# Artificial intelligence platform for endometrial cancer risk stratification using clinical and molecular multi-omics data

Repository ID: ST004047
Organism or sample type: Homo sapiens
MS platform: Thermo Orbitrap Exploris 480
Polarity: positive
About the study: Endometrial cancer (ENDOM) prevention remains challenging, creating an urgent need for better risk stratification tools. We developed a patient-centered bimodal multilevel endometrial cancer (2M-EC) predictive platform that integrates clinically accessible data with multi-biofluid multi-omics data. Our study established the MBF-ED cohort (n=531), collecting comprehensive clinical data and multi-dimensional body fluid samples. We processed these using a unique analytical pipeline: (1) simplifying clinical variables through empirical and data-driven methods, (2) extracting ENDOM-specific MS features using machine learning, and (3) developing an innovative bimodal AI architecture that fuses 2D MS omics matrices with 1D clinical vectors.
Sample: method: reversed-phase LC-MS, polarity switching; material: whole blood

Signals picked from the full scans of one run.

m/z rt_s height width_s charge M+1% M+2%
283.173 396 9.7e5 5 - - -
321.257 396 6.9e5 4 - - -
756.366 396 6.4e5 3 - - -
255.211 396 6.0e5 4 - - -
265.144 396 5.6e5 5 - - -
488.277 396 5.4e5 3 - - -
163.148 396 4.9e5 4 - - -
283.154 396 3.6e6 5 - - -
300.199 396 2.6e6 4 - - -
649.250 396 2.4e6 5 1 48 -
547.153 396 2.3e6 3 1 23 -
569.134 396 1.8e6 3 1 34 -
591.116 396 1.6e6 3 1 37 -
241.081 396 1.5e6 4 - - -
525.172 396 1.4e6 3 1 22 -
484.290 396 1.0e6 5 1 40 -
195.101 396 9.9e5 4 - - -
853.197 396 6.8e5 3 - - -
454.316 396 6.6e5 4 - - -
511.227 396 6.4e5 5 - - -
139.039 396 6.4e5 4 - - -
503.176 396 6.0e5 3 - - -
241.107 396 5.9e5 3 - - -
325.200 396 5.8e5 5 - - -
671.232 396 4.8e5 5 - - -
674.036 396 4.8e5 5 - - -
307.053 397 3.1e6 5 1 18 -
459.130 397 1.3e6 4 1 33 -
301.045 397 1.1e6 4 - - -
163.075 397 9.8e5 4 - - -
332.316 397 7.5e5 3 - - -
153.055 397 6.6e5 3 - - -
586.109 397 6.1e5 3 - - -
652.054 397 5.1e5 4 - - -
637.226 397 4.8e5 7 - - -
437.148 398 4.4e6 5 1 25 28
75.055 398 3.3e6 6 - - -
207.092 398 1.1e6 4 - - -
310.272 398 9.3e5 5 - - -
270.279 398 6.6e5 3 - - -
392.030 398 6.4e5 6 - - -
608.091 398 6.3e5 4 - - -
255.159 398 5.2e5 3 - - -
103.131 399 5.0e6 58 - - -
257.227 399 3.0e6 4 1 25 -
535.287 399 3.0e6 5 1 30 -
347.221 399 1.4e6 5 - - -
563.246 399 1.0e6 5 1 44 -
557.269 399 9.3e5 3 - - -
225.148 399 9.2e5 3 - - -
521.272 399 9.2e5 5 1 26 -
269.227 399 6.5e5 5 - - -
359.255 399 5.2e5 3 - - -
558.293 400 4.9e5 3 - - -
500.179 400 2.5e6 4 1 30 -
479.200 400 2.0e6 4 - - -
659.337 400 1.0e6 3 - - -
403.320 400 9.9e5 5 1 29 -
385.310 401 2.9e6 4 1 27 -
637.355 401 2.5e6 4 1 36 -
655.237 401 1.0e6 4 1 44 -
561.342 401 9.8e5 4 - - -
240.196 401 6.8e5 3 - - -
681.240 401 6.0e5 5 - - -
280.188 401 5.9e5 3 - - -
367.299 401 5.8e5 4 - - -
1115.556 401 5.5e5 11 - - -
72.081 402 3.2e6 20 - - -
634.355 402 1.6e6 4 1 46 -
373.273 402 9.2e5 9 - - -
585.270 402 6.9e5 7 1 42 -
244.264 402 4.3e6 5 1 20 -
615.245 402 1.3e6 11 1 52 -
589.298 402 7.5e5 7 1 51 -
233.117 402 7.2e5 3 - - -
495.140 402 5.3e5 7 - - -
164.920 402 5.2e5 8 - - -
413.137 403 6.8e6 6 1 24 -
303.134 403 3.3e6 5 1 19 -
301.155 403 2.5e6 5 1 18 -
271.206 403 2.3e6 3 - - -
253.195 403 2.0e6 3 - - -
325.116 403 1.8e6 4 - - -
803.284 403 1.7e6 4 1 41 33
301.118 403 1.4e6 5 - - -
429.111 403 1.1e6 5 - - -
485.279 403 1.1e6 4 1 38 -
243.113 403 9.4e5 5 - - -
1115.305 403 8.8e5 11 - - -
293.187 403 8.5e5 4 - - -
179.107 403 7.6e5 5 - - -
142.939 403 5.4e5 6 - - -
334.295 403 2.6e6 4 1 17 -
285.124 403 2.4e6 4 1 17 -
1013.394 403 1.5e6 4 1 69 22
718.280 403 1.2e6 4 2 58 -
498.114 403 7.8e5 9 - - -
271.144 403 6.8e5 3 - - -
454.163 403 5.8e5 5 - - -
991.415 403 5.4e5 3 - - -
200.164 405 3.0e6 9 - - -
647.235 405 1.4e6 6 1 38 -
301.285 405 8.5e5 4 - - -
645.229 405 7.9e5 6 - - -
1115.056 405 7.6e5 6 - - -
410.290 405 6.3e5 3 - - -
665.245 405 5.9e6 5 1 44 10
466.316 405 4.3e6 4 1 31 -
337.252 405 3.3e6 4 1 21 -
687.227 405 2.9e6 5 1 41 -
878.444 405 1.4e6 3 - - -
464.283 405 1.3e6 4 1 33 -
504.272 405 1.2e6 3 - - -
180.102 405 8.0e5 5 - - -
319.242 405 8.0e5 4 - - -
131.085 405 7.0e5 3 - - -
292.202 405 6.6e5 3 - - -
240.232 405 5.6e5 3 - - -
387.253 406 5.2e6 4 1 27 -
599.250 406 3.4e6 8 1 35 -
477.346 406 3.2e6 3 1 23 -
510.280 406 2.9e6 4 1 28 -
593.333 406 1.7e6 4 1 36 -
260.259 406 1.3e6 3 - - -
671.232 406 1.3e6 7 1 39 -
414.215 406 1.1e6 4 - - -
493.375 406 9.8e5 3 - - -
491.359 406 9.6e5 3 - - -
615.315 406 9.4e5 4 - - -
341.247 406 8.1e5 4 - - -
537.267 406 7.9e5 5 - - -
399.325 406 7.2e5 5 - - -
369.242 406 7.0e5 4 - - -
394.271 406 5.4e5 3 - - -
595.348 406 4.7e5 3 - - -
583.255 407 2.9e6 4 1 35 -
353.230 407 2.4e6 6 1 26 -
295.227 407 2.3e6 5 1 16 -
617.260 407 2.0e6 8 1 36 -
1115.179 407 9.8e5 8 - - -
643.380 407 9.8e5 5 - - -
621.232 407 7.7e5 5 1 43 -
303.232 407 7.6e5 5 - - -
413.305 407 6.4e5 5 - - -
277.216 407 6.2e5 7 - - -
648.335 407 2.5e6 8 1 41 -
231.097 407 1.0e6 3 - - -
651.371 407 9.5e5 6 1 49 -
272.259 407 6.9e5 3 - - -
313.237 407 6.3e5 6 - - -
242.248 408 3.4e6 5 1 19 -
312.251 408 1.1e6 4 - - -
327.008 408 1.0e6 3 - - -
467.152 408 9.8e5 5 - - -
495.109 408 4.7e5 6 - - -
523.288 409 3.0e6 4 1 26 -
521.272 409 2.2e6 5 1 35 -
98.984 409 1.3e6 5 - - -
209.117 409 1.3e6 5 - - -
289.253 409 1.1e6 3 - - -
329.005 409 8.9e5 3 - - -
287.237 409 8.0e5 4 - - -
545.269 409 7.7e5 2 - - -
310.235 409 7.6e5 4 - - -
269.227 409 7.1e5 3 - - -
299.237 409 6.3e5 3 - - -
670.317 409 5.2e5 7 - - -
516.317 409 5.2e5 4 - - -
246.152 409 6.3e6 10 1 14 -
470.287 409 4.1e6 3 1 22 -
355.263 409 1.5e6 12 1 26 -
357.279 409 1.2e6 8 1 25 -
591.313 409 1.0e6 5 - - -
492.269 409 8.4e5 3 - - -
309.258 409 5.4e5 3 - - -
456.332 410 4.6e6 4 1 28 -
480.213 410 3.5e6 4 1 26 -
361.139 410 1.6e6 5 - - -
223.169 410 1.4e6 5 - - -
502.195 410 1.1e6 4 1 45 -
383.120 410 7.8e5 3 - - -
586.358 410 6.3e5 6 - - -
187.148 410 6.1e5 4 - - -
205.159 410 4.8e5 4 - - -
308.126 411 1.4e6 8 - - -
366.264 411 6.8e5 5 - - -
143.085 411 6.4e5 3 - - -
201.055 411 6.1e5 4 - - -
287.139 411 7.8e5 3 - - -
472.304 411 7.7e5 7 - - -
626.353 411 6.5e5 5 - - -
253.143 411 5.2e5 3 - - -
231.138 412 1.2e6 4 - - -
550.290 412 6.8e5 7 - - -
346.331 412 6.1e5 3 - - -
249.149 412 5.5e5 5 - - -
415.152 413 2.0e6 5 1 30 -
392.279 413 1.7e6 3 - - -
289.141 413 1.4e6 3 1 19 -
536.335 413 8.9e5 6 - - -
